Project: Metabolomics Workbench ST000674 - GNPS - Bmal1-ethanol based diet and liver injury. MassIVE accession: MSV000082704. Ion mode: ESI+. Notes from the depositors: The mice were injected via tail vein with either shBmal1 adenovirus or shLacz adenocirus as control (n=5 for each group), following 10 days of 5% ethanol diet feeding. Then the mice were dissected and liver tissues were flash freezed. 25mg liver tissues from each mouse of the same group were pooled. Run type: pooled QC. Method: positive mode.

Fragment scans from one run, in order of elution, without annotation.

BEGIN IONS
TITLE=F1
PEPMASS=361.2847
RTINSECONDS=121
59.0636 100
163.0773 9
164.0812 3
240.9867 12
301.1425 4
301.2123 3
361.2826 54
END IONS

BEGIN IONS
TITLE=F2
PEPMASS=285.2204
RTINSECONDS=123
93.0719 2
129.0676 12
133.0604 5
143.0901 9
145.1072 17
159.0815 16
165.0062 6
169.0997 15
173.1041 6
181.0154 13
197.1352 3
198.1005 7
198.1462 13
198.1650 3
201.1215 17
213.1643 14
267.2168 27
285.2236 100
END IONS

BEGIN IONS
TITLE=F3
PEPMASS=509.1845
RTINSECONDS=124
57.0754 1
141.0722 1
147.1110 1
147.1210 1
159.0785 1
184.0689 1
195.0595 1
205.0361 2
211.0573 1
223.0528 18
224.0504 2
241.0600 1
271.2072 5
279.1092 1
321.0314 5
323.0418 4
335.1781 1
338.1913 1
378.0852 2
379.0961 6
380.0962 4
380.1075 3
397.0469 1
397.0706 10
433.1616 1
435.1617 5
436.1632 11
453.1182 25
492.2237 7
509.1866 100
END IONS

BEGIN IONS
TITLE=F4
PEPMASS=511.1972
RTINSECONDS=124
86.0984 5
104.1084 21
105.1118 5
125.0011 6
184.0737 100
185.0769 26
258.1137 3
328.2927 5
455.1368 64
493.3488 55
511.2007 75
END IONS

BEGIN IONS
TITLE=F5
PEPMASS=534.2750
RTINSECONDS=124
244.9987 3
279.1151 2
321.0326 6
335.1809 4
377.0924 14
433.1547 100
474.2663 4
475.2685 18
478.2148 6
489.2134 5
534.2722 51
END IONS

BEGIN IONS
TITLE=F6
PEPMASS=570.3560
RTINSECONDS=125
89.0616 2
104.1093 4
133.0870 4
146.9816 2
177.1081 2
177.1190 1
184.0723 1
371.2281 10
385.2120 2
441.2760 2
455.1302 6
456.1448 5
467.2608 1
488.3801 1
497.1465 1
510.1919 2
511.1765 3
511.2065 5
511.2779 43
511.3439 1
512.1971 3
512.2241 1
512.3537 7
540.3254 4
553.2156 3
553.4199 5
570.3533 100
END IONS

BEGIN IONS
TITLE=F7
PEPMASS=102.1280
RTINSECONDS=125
58.0685 7
60.0483 100
60.0842 12
72.0816 3
74.0984 6
102.1294 89
END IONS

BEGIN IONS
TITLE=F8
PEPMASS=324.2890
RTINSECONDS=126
93.0676 2
109.1020 2
121.1048 4
123.1183 3
135.1185 4
137.1319 4
139.0550 3
149.1337 10
163.1475 4
191.1798 100
201.0504 3
223.1116 6
279.0970 10
282.1529 4
282.1778 6
289.1674 2
289.2580 40
324.2902 36
END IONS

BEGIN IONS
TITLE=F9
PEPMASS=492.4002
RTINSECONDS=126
141.0179 5
181.1222 4
187.1521 7
201.1665 7
223.1715 14
240.1744 6
249.1878 5
251.0471 17
251.2027 46
281.3218 9
307.1028 7
307.1143 10
315.2357 4
329.2460 4
335.1912 4
336.1799 5
363.1616 19
363.1783 34
363.2682 8
379.0961 5
380.1015 10
403.3531 5
415.3613 18
419.2305 39
433.1598 18
433.2668 18
434.1623 20
436.1608 10
436.1831 12
439.3664 34
457.3732 30
475.2975 70
475.3215 9
475.3775 100
475.4143 4
492.4061 43
END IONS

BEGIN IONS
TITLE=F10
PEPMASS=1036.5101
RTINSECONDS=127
119.0857 4
263.1282 2
307.1180 2
397.2009 7
411.1820 4
506.3621 2
531.2759 100
548.3018 37
1036.5100 24
END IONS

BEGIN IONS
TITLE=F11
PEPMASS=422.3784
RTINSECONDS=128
97.0663 3
116.0712 6
127.1113 12
149.0240 69
151.1229 3
184.0810 21
195.1249 56
239.1362 4
311.0394 9
311.0556 14
315.0174 9
327.0296 14
327.0436 28
336.1890 19
362.2191 35
362.2477 5
405.1504 26
405.2624 47
405.3052 10
422.3811 100
END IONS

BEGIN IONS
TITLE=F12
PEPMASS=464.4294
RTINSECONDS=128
88.1148 10
109.1036 3
171.1369 66
223.1716 7
277.2146 3
282.0471 4
287.2228 6
292.3000 100
303.2318 6
310.3108 63
310.3349 4
329.2559 5
383.3353 4
390.2769 14
401.3463 12
411.3300 20
429.3333 24
446.3068 72
447.3427 35
END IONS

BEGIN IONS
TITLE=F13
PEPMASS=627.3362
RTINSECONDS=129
97.0773 33
118.1239 2
119.0869 1
139.1243 10
159.0824 2
231.1748 3
293.1988 1
313.1639 2
371.2252 3
489.2368 4
507.2028 2
531.2645 2
532.3288 2
592.1362 4
610.2641 20
627.3416 100
END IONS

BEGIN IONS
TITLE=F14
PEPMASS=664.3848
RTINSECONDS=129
105.0712 4
111.0420 2
119.0476 2
132.1403 6
133.1024 3
184.0728 3
219.1715 3
229.0829 2
259.1753 4
265.1099 3
295.1099 3
295.1252 4
471.2416 2
517.2146 5
517.2324 6
535.2362 16
573.2980 6
591.2796 3
591.3068 4
604.3804 2
604.4106 2
632.4694 3
647.2059 3
647.3610 83
664.3831 100
END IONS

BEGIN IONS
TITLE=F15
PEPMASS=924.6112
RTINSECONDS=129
177.1112 2
195.1212 31
377.3258 69
394.3519 100
510.3372 5
510.3583 12
510.3900 2
531.2761 9
532.3353 4
548.3158 3
554.2530 4
554.2751 3
804.3780 9
864.5541 5
864.5897 10
END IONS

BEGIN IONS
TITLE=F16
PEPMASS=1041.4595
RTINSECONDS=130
510.3543 31
511.3600 21
553.2573 100
1041.4628 42
END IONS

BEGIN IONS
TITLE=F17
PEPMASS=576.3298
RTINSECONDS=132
88.1136 2
119.0859 24
133.0648 6
135.0802 1
235.1487 2
263.1280 10
307.1170 3
397.2014 9
411.1819 5
520.3458 1
531.2759 58
576.3331 100
END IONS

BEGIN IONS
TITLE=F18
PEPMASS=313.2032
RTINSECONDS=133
91.0559 29
142.0830 3
149.0240 43
205.0861 7
295.1952 100
295.2243 6
296.1781 2
END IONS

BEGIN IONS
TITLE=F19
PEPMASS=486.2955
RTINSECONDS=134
88.1104 2
176.9924 6
242.1976 5
299.0318 6
355.2827 4
425.2419 8
426.3238 4
429.0898 100
429.1169 5
430.1652 14
433.3764 14
443.2478 31
443.2697 19
445.0952 10
445.1184 45
445.1444 10
451.3833 2
463.1265 2
469.2411 10
469.3862 15
486.2925 62
END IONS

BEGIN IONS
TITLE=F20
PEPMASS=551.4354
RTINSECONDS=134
59.0629 2
119.0855 10
120.0895 5
133.0633 2
237.1646 3
295.1959 100
309.1267 3
313.2024 5
400.2162 3
413.1920 2
439.1476 3
515.4664 3
533.2971 2
534.2891 38
551.4330 81
END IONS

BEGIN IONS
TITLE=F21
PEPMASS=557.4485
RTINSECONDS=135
301.2115 100
372.2309 4
437.1833 2
437.2150 3
497.2791 3
497.2990 2
540.4170 4
557.4518 55
END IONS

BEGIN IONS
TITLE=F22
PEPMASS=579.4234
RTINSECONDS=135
59.0612 3
59.0689 4
119.0879 7
120.0850 3
184.0832 3
185.0823 3
295.2037 4
301.2112 100
309.1460 2
355.2268 2
519.2165 6
519.3469 13
519.3994 3
525.4837 3
534.2925 20
543.4623 15
561.4760 30
561.4972 2
562.4510 5
END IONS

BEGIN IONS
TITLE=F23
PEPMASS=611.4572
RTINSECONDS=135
184.0754 5
277.2110 2
279.2339 8
280.2387 7
295.1945 96
313.2090 3
313.2382 3
355.2225 6
392.3618 2
403.3619 4
404.3599 6
524.3718 17
551.4319 100
558.4587 14
569.4456 4
576.4676 34
594.4810 22
END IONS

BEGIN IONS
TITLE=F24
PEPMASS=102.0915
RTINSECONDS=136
58.0683 7
60.0478 100
60.0860 13
74.0975 5
102.0936 83
END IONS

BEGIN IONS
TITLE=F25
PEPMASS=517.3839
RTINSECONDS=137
167.0454 1
219.1338 1
223.0431 1
237.1455 12
237.1748 1
239.1595 5
241.1978 1
271.1964 1
277.2252 1
279.1187 1
295.1950 1
301.2150 2
303.2255 3
321.2410 3
350.1768 1
350.2006 1
369.1613 1
405.1222 6
457.2415 2
457.2754 1
458.2561 1
458.2957 1
458.3068 1
459.2083 1
461.1857 15
481.3238 1
499.3571 1
515.7381 1
517.3840 100
END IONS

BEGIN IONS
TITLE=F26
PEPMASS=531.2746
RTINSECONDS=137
91.0550 1
105.0756 1
111.0418 1
117.0723 1
119.0859 44
133.0654 7
135.0763 1
199.1146 1
235.1468 2
237.1649 1
243.1056 3
263.1296 6
277.0983 1
279.1269 2
307.1186 4
342.3074 1
397.2021 7
411.1748 5
471.2794 3
471.3280 1
472.2779 2
472.2978 10
486.2198 2
531.2722 100
END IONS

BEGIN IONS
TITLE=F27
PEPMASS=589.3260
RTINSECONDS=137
59.0632 12
531.2653 1
587.4179 1
589.3266 100
END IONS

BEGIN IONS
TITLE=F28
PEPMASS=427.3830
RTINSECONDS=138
59.0633 27
307.1885 41
324.3184 100
339.2332 9
END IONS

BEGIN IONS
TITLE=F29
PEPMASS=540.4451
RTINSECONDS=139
89.0606 6
133.0864 10
177.1131 6
221.1372 2
239.1509 1
283.1731 2
327.2021 45
505.4234 3
523.4265 9
538.7029 1
540.4496 100
END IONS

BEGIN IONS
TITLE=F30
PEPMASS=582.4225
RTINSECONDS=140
184.0731 33
506.3543 3
524.3721 100
582.4160 13
END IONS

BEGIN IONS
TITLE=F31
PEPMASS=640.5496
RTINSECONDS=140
137.1338 1
184.0753 1
191.1480 1
243.2132 1
245.2250 1
261.2174 1
263.2335 1
279.2298 9
281.2510 1
297.2442 3
315.2555 3
317.2732 1
324.2946 1
360.2214 1
391.3604 3
393.3593 1
405.3723 2
421.3624 1
421.3772 1
435.3354 1
435.3627 1
520.2717 1
541.4626 1
559.4785 9
567.2311 1
577.4835 22
587.4880 1
595.4946 7
605.4243 1
605.4753 1
605.5014 1
622.4088 1
622.4537 1
623.2955 7
623.3367 1
640.5515 100
END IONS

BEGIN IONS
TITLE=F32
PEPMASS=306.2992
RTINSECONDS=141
57.0734 4
82.0147 3
88.1161 12
89.0613 33
97.0659 7
107.0707 87
113.0588 9
139.0776 3
171.1412 3
203.1432 5
219.1669 3
219.1789 10
228.9572 12
271.1491 7
271.2537 4
288.3447 4
289.2408 13
289.2767 100
289.3032 4
306.2986 47
END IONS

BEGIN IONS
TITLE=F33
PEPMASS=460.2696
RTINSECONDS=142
119.0874 28
133.0644 3
135.0762 6
281.1441 5
415.2007 15
415.2202 33
460.2707 100
END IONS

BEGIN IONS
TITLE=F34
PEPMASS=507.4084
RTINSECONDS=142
59.0682 5
104.1058 6
223.0554 6
225.0476 6
321.0245 7
322.0292 5
327.2118 2
343.1789 10
343.1946 3
345.2240 23
361.2027 13
377.0911 23
378.0970 21
387.2437 37
403.2534 100
403.2805 8
421.2524 6
433.1524 32
434.1479 12
447.0916 6
447.2331 11
447.2602 3
454.3430 6
471.3420 18
471.4141 35
490.2159 44
505.5943 3
END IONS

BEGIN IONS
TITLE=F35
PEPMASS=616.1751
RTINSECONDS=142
337.2405 1
498.1504 2
557.1650 12
616.1769 100
END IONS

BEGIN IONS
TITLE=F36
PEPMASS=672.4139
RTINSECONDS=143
142.1302 1
184.0730 2
259.1665 1
459.2681 1
459.2842 2
465.2335 1
489.3539 25
547.0229 1
547.0462 1
559.0576 2
559.0726 1
577.0646 1
589.1050 1
610.3249 3
611.4509 2
612.2556 1
612.3289 1
613.3466 29
655.3252 3
655.4504 2
655.4757 1
655.5172 2
672.4224 100
END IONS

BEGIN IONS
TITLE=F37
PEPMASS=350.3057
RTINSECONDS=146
89.0601 4
98.9872 2
133.0854 1
151.0975 6
176.9888 1
227.2038 5
266.1555 2
305.2421 4
309.2120 7
333.2979 15
350.3035 100
END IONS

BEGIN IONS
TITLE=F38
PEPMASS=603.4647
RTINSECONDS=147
321.2108 100
603.4652 55
END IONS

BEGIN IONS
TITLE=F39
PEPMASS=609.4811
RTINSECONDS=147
184.0724 7
279.2301 2
280.2330 3
327.2286 100
445.3384 2
489.3164 4
492.3434 4
538.4458 8
546.3625 9
549.3873 2
556.4415 3
574.4620 5
592.4580 6
609.4890 10
END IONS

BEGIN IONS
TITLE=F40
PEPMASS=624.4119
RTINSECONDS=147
59.0630 15
104.1120 2
162.9448 4
184.0708 11
184.0798 3
185.0782 3
283.0365 5
296.0625 2
447.2035 5
449.2279 11
459.2176 3
461.2257 7
503.2406 3
503.2627 6
506.2757 8
506.2950 5
507.3651 3
508.2849 16
524.3705 100
525.3674 35
525.3940 12
562.3153 58
562.3356 8
564.3260 21
564.3635 5
589.4434 3
607.3708 14
607.4858 5
624.4140 98
END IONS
